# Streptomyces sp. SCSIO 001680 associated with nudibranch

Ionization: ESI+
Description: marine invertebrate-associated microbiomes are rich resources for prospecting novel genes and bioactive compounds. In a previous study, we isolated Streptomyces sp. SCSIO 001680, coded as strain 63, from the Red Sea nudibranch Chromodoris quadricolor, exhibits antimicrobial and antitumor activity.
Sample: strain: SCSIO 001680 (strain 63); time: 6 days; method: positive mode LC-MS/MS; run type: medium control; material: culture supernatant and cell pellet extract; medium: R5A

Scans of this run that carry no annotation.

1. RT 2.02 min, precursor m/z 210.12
70.17 = 18, 98.14 = 5, 100.16 = 11, 123.08 = 15, 154.13 = 7, 210.12 = 100

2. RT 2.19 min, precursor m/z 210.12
70.17 = 13, 123.08 = 15, 154.13 = 5, 210.12 = 100

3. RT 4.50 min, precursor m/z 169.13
115.13 = 15, 142.13 = 4, 169.13 = 100

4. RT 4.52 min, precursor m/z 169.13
115.13 = 14, 142.13 = 4, 169.13 = 100

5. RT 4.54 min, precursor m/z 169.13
115.13 = 16, 142.13 = 4, 169.13 = 100

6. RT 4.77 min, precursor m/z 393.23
72.18 = 14, 86.19 = 28, 114.17 = 67, 128.17 = 54, 150.15 = 6, 216.16 = 8, 273.21 = 100, 393.23 = 19

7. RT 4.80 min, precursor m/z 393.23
72.18 = 13, 86.19 = 23, 114.16 = 64, 128.17 = 45, 150.15 = 5, 216.16 = 10, 231.21 = 24, 273.21 = 100, 357.22 = 5, 393.23 = 20

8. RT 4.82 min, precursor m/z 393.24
72.18 = 10, 86.19 = 27, 114.17 = 44, 128.17 = 79, 156.12 = 4, 216.16 = 6, 230.17 = 9, 231.21 = 22, 273.21 = 100, 357.22 = 6, 393.23 = 20

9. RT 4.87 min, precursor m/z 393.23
72.18 = 16, 86.19 = 18, 114.16 = 83, 128.17 = 17, 174.16 = 5, 216.16 = 11, 231.21 = 22, 273.21 = 100, 393.23 = 18

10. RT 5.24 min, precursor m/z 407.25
86.19 = 25, 100.19 = 4, 128.17 = 100, 164.16 = 6, 287.22 = 79, 407.25 = 13

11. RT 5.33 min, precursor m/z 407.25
86.19 = 31, 100.19 = 6, 128.17 = 100, 164.16 = 5, 230.17 = 12, 245.22 = 19, 287.22 = 86, 407.25 = 16

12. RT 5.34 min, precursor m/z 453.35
100.19 = 47, 111.12 = 4, 128.14 = 3, 182.20 = 21, 210.19 = 39, 226.23 = 11, 326.30 = 7, 453.35 = 100
